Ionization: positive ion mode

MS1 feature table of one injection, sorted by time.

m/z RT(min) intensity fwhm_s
591.551 16.00 9.3e1 6
495.458 16.00 8.5e1 6
515.421 16.00 7.8e1 3
437.379 16.00 7.2e1 5
644.611 16.00 6.7e1 15
422.378 16.00 6.5e1 5
688.672 16.00 5.6e1 5
704.701 16.00 4.4e1 7
352.308 16.00 4.4e1 7
653.541 16.00 3.6e1 6
496.480 16.01 1.1e2 11
507.460 16.01 1.0e2 16
622.623 16.01 1.0e2 14
518.456 16.01 9.9e1 7
549.512 16.01 9.6e1 8
535.493 16.01 9.5e1 2
513.416 16.01 8.1e1 14
491.425 16.01 7.8e1 6
554.448 16.01 6.0e1 6
541.549 16.01 6.0e1 7
429.326 16.01 5.5e1 5
533.374 16.01 5.3e1 7
385.280 16.01 4.7e1 10
561.511 16.02 9.2e1 8
598.515 16.02 8.8e1 5
433.348 16.02 7.8e1 6
660.635 16.02 6.8e1 6
354.288 16.02 4.8e1 4
481.362 16.02 3.2e1 5
587.498 16.02 1.0e2 4
547.492 16.02 9.4e1 7
533.468 16.02 9.2e1 4
503.433 16.02 8.4e1 11
543.453 16.02 8.2e1 17
541.446 16.02 6.8e1 6
663.647 16.02 5.2e1 4
341.282 16.02 3.9e1 4
716.705 16.02 3.2e1 4
380.327 16.03 8.5e1 10
463.400 16.03 7.9e1 17
659.521 16.03 7.2e1 12
313.240 16.03 6.5e1 13
583.496 16.03 5.2e1 5
514.419 16.03 4.9e1 6
686.550 16.03 4.9e1 4
707.508 16.03 4.8e1 9
322.299 16.03 4.4e1 7
651.664 16.03 3.5e1 3
406.933 16.03 3.0e1 5
215.124 16.03 2.9e1 5
423.355 16.04 1.1e2 11
563.515 16.04 1.1e2 4
553.548 16.04 9.1e1 35
535.501 16.04 9.1e1 3
453.400 16.04 8.9e1 2
581.576 16.04 8.7e1 24
511.499 16.04 7.7e1 15
273.169 16.04 6.8e1 29
338.342 16.04 6.3e1 19
631.608 16.04 5.2e1 5
697.600 16.04 5.0e1 5
322.293 16.04 4.9e1 6
610.529 16.04 4.6e1 5
407.341 16.04 4.6e1 6
647.622 16.04 4.4e1 5
732.583 16.04 3.9e1 4
383.336 16.04 3.1e1 4
705.686 16.04 3.0e1 4
565.543 16.05 9.8e1 3
517.446 16.05 9.2e1 5
591.560 16.05 8.9e1 5
499.401 16.05 8.5e1 16
443.337 16.05 8.0e1 5
421.352 16.05 7.5e1 9
497.479 16.05 7.3e1 4
583.480 16.05 5.1e1 4
598.627 16.05 2.9e1 5
571.475 16.06 1.1e2 4
494.466 16.06 1.1e2 13
519.464 16.06 9.0e1 18
616.477 16.06 8.6e1 7
639.647 16.06 4.2e1 6
666.691 16.06 3.9e1 3
704.539 16.06 3.8e1 5
420.359 16.06 3.6e1 4
748.561 16.06 3.3e1 5
628.546 16.07 1.1e2 7
681.454 16.07 9.8e1 3
545.473 16.07 9.0e1 4
648.638 16.07 8.6e1 6
642.574 16.07 8.0e1 5
223.989 16.07 7.5e1 7
415.306 16.07 7.1e1 11
273.166 16.07 6.1e1 4
747.580 16.07 4.0e1 4
610.186 16.07 3.7e1 4
142.991 16.07 3.1e1 3
195.124 16.07 3.0e1 10
746.565 16.08 7.7e1 3
467.426 16.08 7.3e1 8
